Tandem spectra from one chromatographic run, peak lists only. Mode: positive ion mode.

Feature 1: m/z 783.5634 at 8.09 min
mz,intensity
184.083,9
288.929,10
305.221,9
369.886,9
387.287,9
402.233,10
402.939,11
403.283,100
404.280,43
407.272,28
448.818,9
485.362,9
519.850,10
573.794,9
582.878,9
606.438,9
667.235,11
781.452,10

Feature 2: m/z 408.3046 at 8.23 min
mz,intensity
108.042,15
128.107,15
137.083,19
156.997,17
164.108,19
178.118,35
179.122,19
184.083,26
192.133,41
206.156,34
208.134,15
221.173,27
250.179,100
266.179,35
267.173,26
268.164,15
296.152,24
305.144,18

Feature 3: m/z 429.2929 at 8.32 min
mz,intensity
140.072,16
154.101,26
171.001,17
184.064,18
211.062,23
259.058,23
295.194,17
311.286,19
315.131,35
316.126,24
369.228,18
371.269,19
389.346,19
390.301,19
411.288,100
413.297,29
427.225,24
427.344,26

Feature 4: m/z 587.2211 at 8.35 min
mz,intensity
221.174,4
302.131,4
313.206,4
368.154,4
368.884,5
379.160,4
432.158,4
449.181,4
456.220,4
481.197,4
486.255,4
499.211,4
511.217,8
515.250,5
528.208,5
543.249,7
544.238,4
587.226,100

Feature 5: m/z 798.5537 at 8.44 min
mz,intensity
104.109,6
125.000,9
140.114,7
161.136,6
167.107,6
174.133,6
184.074,100
200.150,6
243.212,7
285.218,10
301.197,6
311.901,7
413.203,7
414.891,7
515.837,6
780.557,11
781.570,8
795.641,6

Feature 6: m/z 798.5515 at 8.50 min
mz,intensity
104.109,10
128.949,9
184.074,100
185.079,18
278.149,8
281.171,7
301.139,9
306.923,7
363.218,9
367.166,7
383.669,9
413.195,8
413.239,7
618.361,8
640.857,7
780.536,8
796.552,7
798.558,21

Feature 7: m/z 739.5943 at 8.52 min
mz,intensity
158.959,9
244.969,9
335.227,9
351.190,9
362.919,10
377.167,9
378.366,10
380.180,9
381.295,100
381.338,11
382.301,22
385.812,11
422.838,9
425.346,10
433.292,10
534.209,8
538.787,8
611.423,9

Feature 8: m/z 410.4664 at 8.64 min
mz,intensity
134.070,8
149.024,8
150.130,11
165.022,12
186.222,11
208.114,12
209.069,9
222.907,9
226.951,10
231.056,10
235.128,8
252.910,8
283.120,9
308.159,13
346.103,8
351.168,10
365.159,9
410.470,100

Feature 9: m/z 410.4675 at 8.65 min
mz,intensity
105.071,8
124.998,7
135.102,6
186.223,9
208.209,7
209.077,9
216.117,8
225.891,9
242.285,8
243.296,7
248.888,8
269.100,7
270.315,10
297.170,7
366.190,8
408.202,6
408.902,9
410.471,100

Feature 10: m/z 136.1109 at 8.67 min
mz,intensity
93.057,12
94.065,8
104.052,8
106.045,12
106.066,31
109.083,12
115.053,11
116.061,9
118.063,10
119.082,10
119.125,12
120.082,59
121.089,100
122.090,21
124.074,6
134.096,17
136.114,44

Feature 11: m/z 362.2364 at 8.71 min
mz,intensity
104.967,10
121.095,4
149.022,13
150.027,10
158.966,6
179.142,14
187.141,13
191.110,10
230.950,10
268.297,4
276.313,6
360.353,6
362.241,100

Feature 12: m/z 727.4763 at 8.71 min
mz,intensity
216.922,11
221.154,14
243.938,17
284.904,12
322.870,13
365.191,15
365.239,11
367.166,12
369.224,11
370.913,11
385.234,100
385.937,13
386.243,41
406.840,11
420.896,11
453.917,15
497.827,12
531.788,15

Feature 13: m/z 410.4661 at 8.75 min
mz,intensity
158.189,16
165.091,11
174.996,10
186.215,15
191.005,15
193.088,16
213.986,13
223.088,13
231.216,16
310.315,16
329.224,13
343.118,16
347.289,7
350.277,12
351.209,15
366.267,11
408.282,10
410.471,100

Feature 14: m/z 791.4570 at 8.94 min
mz,intensity
90.974,35
158.962,29
184.074,100
226.954,35
261.170,34
271.987,32
294.944,52
331.231,32
377.221,33
422.322,32
425.481,33
448.911,42
486.257,39
515.257,41
518.286,31
522.808,45
676.541,36
734.512,31

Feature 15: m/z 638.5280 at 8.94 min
mz,intensity
103.053,58
121.101,41
127.071,40
145.055,71
146.111,44
147.119,42
151.148,53
158.969,45
226.955,85
235.130,41
280.884,42
295.198,60
297.205,100
362.915,40
382.305,58
460.385,48
635.472,55
635.580,42

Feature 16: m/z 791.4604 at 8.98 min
mz,intensity
125.000,7
130.156,7
158.963,10
184.072,7
226.946,13
329.248,8
330.249,7
380.971,10
399.260,7
515.255,13
516.262,7
542.886,8
543.819,7
732.475,7
787.509,7
788.560,7
789.566,10
791.467,100

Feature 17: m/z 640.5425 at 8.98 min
mz,intensity
107.086,8
123.080,8
158.963,10
195.173,8
200.945,7
234.916,8
267.268,18
295.152,7
297.207,55
298.230,7
303.287,9
321.191,7
331.190,8
349.271,9
556.299,8
579.566,9
638.538,10
640.551,100

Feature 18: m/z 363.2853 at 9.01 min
mz,intensity
99.084,19
107.086,13
119.085,14
120.089,14
123.080,51
123.121,20
135.117,14
137.101,18
138.135,14
158.964,23
167.133,15
179.146,100
180.147,38
191.069,12
193.162,35
296.224,13
307.225,19
363.289,28

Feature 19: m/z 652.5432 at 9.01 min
mz,intensity
107.974,13
158.960,17
171.072,14
175.963,12
181.133,12
208.186,12
225.105,12
226.955,14
243.940,12
251.134,14
252.872,12
309.206,11
320.298,12
329.245,12
431.831,12
455.173,14
530.488,19
652.550,100

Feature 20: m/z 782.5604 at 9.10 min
mz,intensity
184.074,100
185.078,26
200.953,10
243.941,7
301.121,6
306.898,6
336.927,7
393.287,11
395.863,7
452.828,7
466.881,7
493.728,6
561.277,6
724.503,8
764.569,18
765.552,11
779.574,10
780.478,6

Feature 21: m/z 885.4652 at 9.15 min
mz,intensity
158.969,21
221.972,19
226.956,16
227.056,20
331.021,15
376.144,19
449.865,25
515.815,17
556.887,19
561.292,16
584.270,20
588.909,16
604.460,20
806.105,16
817.490,100
818.475,45
819.479,21
820.555,17

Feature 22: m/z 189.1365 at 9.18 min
mz,intensity
106.904,18
107.086,13
113.963,9
120.083,21
134.097,100
134.128,22
135.101,37
148.109,18
149.122,36
157.097,14
159.093,19
160.095,12
160.115,19
172.112,14
173.100,21
174.131,22
175.120,15
187.128,13

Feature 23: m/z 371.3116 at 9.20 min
mz,intensity
101.037,5
101.059,74
102.060,11
102.853,7
111.044,79
112.047,12
117.071,10
129.056,100
147.070,13
147.087,5
207.174,12
255.222,13
283.254,10
324.326,14
368.444,4
369.262,10

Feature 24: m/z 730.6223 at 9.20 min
mz,intensity
218.911,8
226.945,10
244.919,9
269.871,9
270.977,9
346.155,8
357.167,9
365.121,7
392.884,10
393.297,100
393.346,9
394.300,14
395.290,14
395.331,9
430.880,8
518.825,8
526.130,9
557.338,8

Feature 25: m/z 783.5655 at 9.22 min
mz,intensity
184.074,6
362.942,3
393.298,100
393.358,3
394.301,30
395.307,8
413.266,70
414.272,20

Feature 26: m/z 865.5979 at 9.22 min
mz,intensity
200.952,8
226.954,13
270.980,7
393.297,59
394.301,34
395.308,8
414.264,7
420.884,9
430.075,8
436.875,10
472.943,8
492.385,9
495.296,100
496.301,46
496.550,8
513.323,10
522.818,9
655.270,11

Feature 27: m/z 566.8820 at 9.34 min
mz,intensity
107.967,14
149.127,12
158.965,13
159.966,13
183.104,17
226.950,100
294.948,19
295.943,17
296.094,15
307.160,17
310.935,13
316.207,16
319.109,17
322.145,15
351.209,13
464.309,15
506.188,15
564.507,16

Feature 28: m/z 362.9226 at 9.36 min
mz,intensity
90.983,45
107.090,37
107.972,43
123.083,34
138.145,58
149.022,39
158.962,100
167.146,36
177.124,36
207.171,38
226.950,73
247.208,36
251.122,48
263.194,44
319.262,36
333.208,34
361.287,39
361.321,44

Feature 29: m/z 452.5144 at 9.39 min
mz,intensity
151.155,11
164.935,8
168.931,11
206.084,10
207.099,12
214.245,9
236.129,8
249.912,11
261.074,12
295.183,10
298.124,8
315.090,10
349.160,8
357.856,11
390.230,9
422.404,9
450.249,10
452.520,100

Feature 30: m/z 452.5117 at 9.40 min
mz,intensity
183.026,88
235.066,56
242.285,57
252.869,68
253.141,73
256.225,71
279.172,52
319.155,53
348.179,67
363.328,63
364.163,67
385.177,59
387.236,77
389.318,68
393.239,100
409.324,80
415.268,51
437.211,60

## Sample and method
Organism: Acropora yongei
MS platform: maXis
This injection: extract: 70% methanol; material: coral tissue extract; method: C18 UPLC, positive ESI, maXis Q-TOF
Dataset: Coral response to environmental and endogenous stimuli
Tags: coral, bleaching, growth, ontogeny
Accession: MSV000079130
